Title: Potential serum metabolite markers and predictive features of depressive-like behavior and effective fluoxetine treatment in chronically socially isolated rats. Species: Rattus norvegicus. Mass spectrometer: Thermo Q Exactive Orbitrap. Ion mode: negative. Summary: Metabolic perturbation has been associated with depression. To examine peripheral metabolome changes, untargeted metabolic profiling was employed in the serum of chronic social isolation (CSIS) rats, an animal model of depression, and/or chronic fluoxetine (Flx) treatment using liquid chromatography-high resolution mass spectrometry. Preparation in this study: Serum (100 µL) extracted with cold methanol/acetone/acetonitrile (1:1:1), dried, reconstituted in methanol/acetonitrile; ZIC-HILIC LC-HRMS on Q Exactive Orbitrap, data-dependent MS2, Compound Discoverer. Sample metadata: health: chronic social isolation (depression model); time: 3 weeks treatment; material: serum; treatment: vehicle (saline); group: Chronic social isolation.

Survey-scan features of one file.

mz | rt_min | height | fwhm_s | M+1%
121.0519 | 5.24 | 1.3e4 | 13 | -
458.1241 | 5.24 | 1.2e4 | 23 | -
191.9945 | 5.24 | 1.1e4 | 23 | -
127.0162 | 5.24 | 1.1e4 | 27 | -
217.0724 | 5.24 | 9.8e3 | 23 | -
326.1878 | 5.24 | 9.1e3 | 23 | -
124.0164 | 5.24 | 7.9e3 | 30 | -
185.0133 | 5.30 | 1.2e5 | 20 | -
194.9611 | 5.30 | 5.7e4 | 23 | -
438.1266 | 5.30 | 4.2e4 | 13 | -
421.1364 | 5.30 | 3.2e4 | 20 | -
121.9453 | 5.30 | 2.6e4 | 33 | -
156.0313 | 5.30 | 2.4e4 | 23 | -
162.9791 | 5.30 | 2.2e4 | 43 | -
337.0390 | 5.30 | 2.2e4 | 27 | -
94.0055 | 5.30 | 1.9e4 | 30 | -
236.0602 | 5.30 | 1.9e4 | 17 | -
539.2853 | 5.30 | 1.7e4 | 20 | -
195.0339 | 5.30 | 1.3e4 | 27 | -
201.0388 | 5.30 | 1.2e4 | 27 | -
146.9842 | 5.30 | 1.2e4 | 33 | -
339.0541 | 5.30 | 1.2e4 | 30 | -
221.9032 | 5.30 | 1.2e4 | 30 | -
303.0725 | 5.30 | 9.0e3 | 30 | -
229.8843 | 5.30 | 8.6e3 | 17 | -
136.9925 | 5.30 | 8.6e3 | 23 | -
337.2053 | 5.30 | 8.5e3 | 30 | -
187.0084 | 5.30 | 8.3e3 | 20 | -
89.0222 | 5.35 | 2.4e5 | 33 | -
117.0207 | 5.35 | 2.2e5 | 37 | -
89.0156 | 5.35 | 3.7e4 | 23 | -
234.0080 | 5.35 | 3.0e4 | 17 | -
135.0310 | 5.35 | 2.3e4 | 43 | -
255.8222 | 5.35 | 1.9e4 | 47 | -
257.8194 | 5.35 | 1.7e4 | 53 | -
343.1397 | 5.35 | 1.3e4 | 27 | -
164.9759 | 5.35 | 1.1e4 | 33 | -
62.9853 | 5.35 | 9.6e3 | 33 | -
456.0718 | 5.41 | 8.7e4 | 17 | -
93.0101 | 5.41 | 4.2e4 | 27 | -
206.0498 | 5.41 | 2.4e4 | 40 | -
431.1419 | 5.41 | 2.4e4 | 13 | -
89.0381 | 5.41 | 2.0e4 | 43 | -
189.8589 | 5.41 | 2.0e4 | 43 | -
323.0595 | 5.41 | 1.3e4 | 20 | -
121.0056 | 5.41 | 1.1e4 | 50 | -
277.0023 | 5.46 | 2.8e5 | 23 | 8
341.0797 | 5.46 | 3.9e4 | 20 | -
197.0462 | 5.46 | 3.8e4 | 20 | -
148.0416 | 5.46 | 3.4e4 | 17 | -
367.0454 | 5.46 | 3.0e4 | 20 | -
357.0750 | 5.46 | 2.0e4 | 17 | -
509.2166 | 5.46 | 1.8e4 | 20 | -
294.0651 | 5.46 | 1.5e4 | 20 | -
291.0985 | 5.46 | 1.4e4 | 17 | -
127.8716 | 5.46 | 1.3e4 | 40 | -
297.1529 | 5.46 | 1.2e4 | 60 | -
138.8614 | 5.46 | 1.0e4 | 43 | -
273.9784 | 5.46 | 7.8e3 | 27 | -
230.1149 | 5.52 | 3.3e5 | 20 | 8
111.0214 | 5.52 | 3.3e5 | 20 | -
110.0261 | 5.52 | 3.1e5 | 17 | -
363.1046 | 5.52 | 3.1e5 | 17 | 13
487.1318 | 5.52 | 2.5e5 | 13 | 25
200.0572 | 5.52 | 1.7e5 | 17 | -
331.0784 | 5.52 | 1.4e5 | 17 | -
375.1298 | 5.52 | 1.4e5 | 20 | 13
152.0364 | 5.52 | 1.3e5 | 17 | -
523.1083 | 5.52 | 1.1e5 | 13 | 20
140.0365 | 5.52 | 1.1e5 | 17 | -
472.0663 | 5.52 | 1.0e5 | 17 | 21
122.0261 | 5.52 | 8.8e4 | 20 | -
419.0944 | 5.52 | 8.2e4 | 20 | -
244.0596 | 5.52 | 7.9e4 | 13 | -
311.0498 | 5.52 | 7.2e4 | 13 | -
521.0716 | 5.52 | 6.6e4 | 17 | -
474.1839 | 5.52 | 5.9e4 | 13 | -
365.0660 | 5.52 | 4.7e4 | 17 | -
280.9505 | 5.52 | 4.5e4 | 17 | -
371.0055 | 5.52 | 4.1e4 | 17 | -
495.1177 | 5.52 | 3.7e4 | 13 | -
60.7667 | 5.52 | 3.6e4 | 13 | -
89.0035 | 5.52 | 3.4e4 | 30 | -
280.0361 | 5.52 | 3.3e4 | 17 | -
293.1102 | 5.52 | 3.3e4 | 20 | -
164.8370 | 5.52 | 3.0e4 | 33 | -
124.0417 | 5.52 | 3.0e4 | 20 | -
373.0024 | 5.52 | 2.6e4 | 17 | -
307.9693 | 5.52 | 2.5e4 | 20 | -
61.9863 | 5.52 | 2.5e4 | 57 | -
357.0551 | 5.52 | 2.5e4 | 17 | -
69.7611 | 5.52 | 2.3e4 | 13 | -
153.0317 | 5.52 | 2.2e4 | 20 | -
373.1253 | 5.52 | 2.2e4 | 13 | -
182.0468 | 5.52 | 2.0e4 | 27 | -
391.0995 | 5.52 | 1.9e4 | 17 | -
418.1106 | 5.52 | 1.9e4 | 13 | -
569.2537 | 5.52 | 1.9e4 | 13 | -
187.1096 | 5.52 | 1.4e4 | 23 | -
138.0572 | 5.52 | 1.4e4 | 57 | -
